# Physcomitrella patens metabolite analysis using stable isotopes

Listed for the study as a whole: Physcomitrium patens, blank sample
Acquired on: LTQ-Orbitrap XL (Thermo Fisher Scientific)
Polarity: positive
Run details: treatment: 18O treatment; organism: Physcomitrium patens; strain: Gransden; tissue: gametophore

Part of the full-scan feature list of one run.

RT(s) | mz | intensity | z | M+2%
1529 | 252.046 | 1.9e4 | - | -
1529 | 278.046 | 1.8e4 | - | -
1529 | 144.031 | 1.7e4 | - | -
1529 | 250.051 | 1.7e4 | - | -
1532 | 335.134 | 8.3e4 | 1 | -
1532 | 539.249 | 4.2e4 | 1 | 67
1532 | 291.196 | 2.4e4 | - | -
1532 | 431.189 | 2.2e4 | - | -
1537 | 335.233 | 1.6e4 | - | -
1539 | 651.266 | 1.8e4 | 1 | 59
1542 | 520.348 | 4.5e4 | 1 | 53
1544 | 476.249 | 3.1e4 | - | -
1544 | 112.018 | 2.3e4 | - | -
1544 | 459.223 | 2.1e4 | - | -
1544 | 441.212 | 1.7e4 | - | -
1550 | 102.034 | 5.0e4 | - | -
1550 | 130.008 | 2.5e4 | - | -
1552 | 102.092 | 1.4e5 | - | -
1552 | 171.034 | 2.9e4 | - | -
1555 | 171.149 | 1.3e5 | - | -
1560 | 368.192 | 3.1e4 | - | -
1560 | 132.004 | 2.3e4 | - | -
1562 | 539.249 | 7.7e4 | 1 | 52
1562 | 374.217 | 3.4e4 | 1 | -
1562 | 556.275 | 2.5e4 | 1 | 59
1568 | 180.159 | 8.4e4 | 1 | -
1568 | 107.070 | 4.6e4 | - | -
1568 | 208.191 | 4.0e4 | - | -
1568 | 474.233 | 2.1e4 | 1 | -
1573 | 318.191 | 4.9e4 | 1 | -
1573 | 184.961 | 2.1e4 | - | -
1573 | 289.043 | 1.9e4 | - | -
1575 | 232.980 | 3.0e4 | - | -
1575 | 112.018 | 2.8e4 | - | -
1578 | 481.207 | 3.1e4 | 1 | 21
1580 | 102.091 | 1.2e5 | - | -
1580 | 539.249 | 6.2e4 | 1 | 61
1580 | 651.291 | 2.8e4 | 1 | 63
1580 | 649.287 | 2.3e4 | - | -
1583 | 541.264 | 2.2e4 | - | -
1583 | 571.087 | 1.9e4 | 1 | 89
1585 | 557.259 | 2.7e4 | 1 | 73
1585 | 339.228 | 1.9e4 | - | -
1588 | 651.266 | 2.6e4 | 1 | 54
1588 | 478.228 | 2.6e4 | - | -
1593 | 197.117 | 8.6e4 | 1 | -
1593 | 177.149 | 5.9e4 | - | -
1593 | 199.121 | 5.1e4 | - | -
1593 | 242.175 | 2.1e4 | - | -
1593 | 361.183 | 1.7e4 | - | -
1598 | 623.271 | 2.4e4 | 1 | 73
1601 | 173.030 | 2.9e4 | - | -
1603 | 637.275 | 2.4e4 | 1 | -
1606 | 855.119 | 2.6e4 | 1 | 97
1606 | 859.128 | 1.7e4 | 1 | 71
1611 | 207.155 | 1.8e4 | - | -
1613 | 216.159 | 1.4e5 | 1 | -
1613 | 238.201 | 1.1e5 | 1 | -
1613 | 110.020 | 8.7e4 | - | -
1613 | 151.096 | 4.3e4 | - | -
1613 | 198.149 | 3.2e4 | - | -
1613 | 229.141 | 2.8e4 | - | -
1613 | 133.086 | 1.9e4 | - | -
1613 | 639.280 | 1.9e4 | 1 | -
1613 | 311.233 | 1.7e4 | - | -
1616 | 571.087 | 1.5e5 | 1 | 96
1616 | 575.096 | 7.5e4 | 1 | 58
1616 | 579.104 | 1.7e4 | 1 | -
1618 | 112.018 | 1.6e4 | - | -
1621 | 611.116 | 2.6e4 | 1 | 35
1623 | 589.098 | 7.3e4 | 1 | 63
1623 | 607.108 | 6.4e4 | 1 | 66
1623 | 635.271 | 3.4e4 | - | -
1623 | 593.106 | 2.1e4 | 1 | 37
1631 | 573.102 | 4.5e4 | 1 | 83
1631 | 577.111 | 3.0e4 | 1 | 49
1631 | 366.191 | 3.0e4 | 1 | -
1631 | 368.195 | 1.9e4 | - | -
1631 | 225.149 | 1.8e4 | - | -
1633 | 605.093 | 2.1e4 | 1 | -
1638 | 158.003 | 1.5e5 | - | -
1638 | 110.020 | 1.1e5 | - | -
1638 | 112.018 | 2.6e4 | - | -
1646 | 423.222 | 1.8e4 | - | -
1646 | 696.311 | 1.6e4 | - | -
1648 | 171.149 | 1.3e5 | - | -
1648 | 530.260 | 3.7e4 | 1 | 35
1651 | 386.301 | 1.6e4 | - | -
1653 | 105.055 | 1.1e5 | - | -
1653 | 232.980 | 7.1e4 | - | -
1653 | 184.961 | 3.8e4 | - | -
1653 | 184.986 | 3.7e4 | - | -
1653 | 201.008 | 3.1e4 | - | -
1653 | 100.510 | 2.4e4 | - | -
1653 | 154.990 | 2.3e4 | - | -
1653 | 156.966 | 2.2e4 | - | -
1653 | 236.939 | 1.8e4 | - | -
1656 | 161.117 | 6.3e4 | - | -
1656 | 453.248 | 5.0e4 | 1 | 74
1656 | 204.967 | 1.7e4 | - | -
